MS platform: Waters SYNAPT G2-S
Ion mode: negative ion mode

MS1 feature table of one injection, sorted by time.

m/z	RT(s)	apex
506.764	827	2.9e2
560.783	827	2.8e2
378.773	827	2.7e2
349.848	827	2.5e2
379.816	827	2.5e2
456.784	827	2.5e2
445.825	827	2.4e2
410.778	827	2.2e2
165.902	827	1.7e2
409.812	827	1.7e2
414.823	827	1.6e2
492.797	832	1.2e3
240.902	832	1.1e3
149.907	832	1.1e3
233.929	832	6.7e2
218.866	832	6.2e2
595.690	832	6.0e2
260.861	832	5.0e2
495.732	832	4.8e2
388.797	832	4.8e2
550.790	832	4.7e2
556.806	832	4.6e2
624.792	832	4.5e2
531.747	832	4.2e2
354.830	832	4.2e2
443.823	832	3.9e2
433.865	832	3.6e2
376.874	832	3.1e2
576.744	832	3.0e2
491.795	832	2.6e2
486.825	832	2.4e2
411.785	832	2.4e2
330.873	832	2.3e2
673.729	832	1.7e2
692.778	832	1.6e2
488.820	835	1.3e3
163.941	835	9.7e2
211.906	835	8.2e2
418.838	835	6.4e2
428.788	835	5.2e2
245.894	835	3.8e2
335.886	835	3.7e2
234.861	835	2.9e2
507.765	835	2.5e2
422.817	835	2.4e2
197.901	835	2.0e2
642.732	835	1.9e2
290.882	840	4.7e2
272.879	840	4.3e2
446.898	840	3.4e2
650.749	840	2.6e2
244.887	840	1.9e2
227.883	844	3.1e2
205.932	844	2.2e2
340.865	844	2.0e2
728.693	844	1.9e2
546.751	844	1.8e2
225.867	844	1.6e2
527.811	848	4.5e2
425.813	848	3.4e2
279.857	848	2.8e2
229.912	848	2.1e2
564.762	848	2.0e2
595.792	848	1.8e2
576.750	852	3.0e2
381.828	852	2.9e2
339.912	855	1.5e2
410.774	855	1.3e2
460.828	855	1.3e2
245.858	860	4.5e2
245.874	860	2.9e2
238.931	860	1.5e2
396.883	868	1.5e2
373.876	868	1.2e2
188.009	879	2.0e2
491.793	879	1.8e2
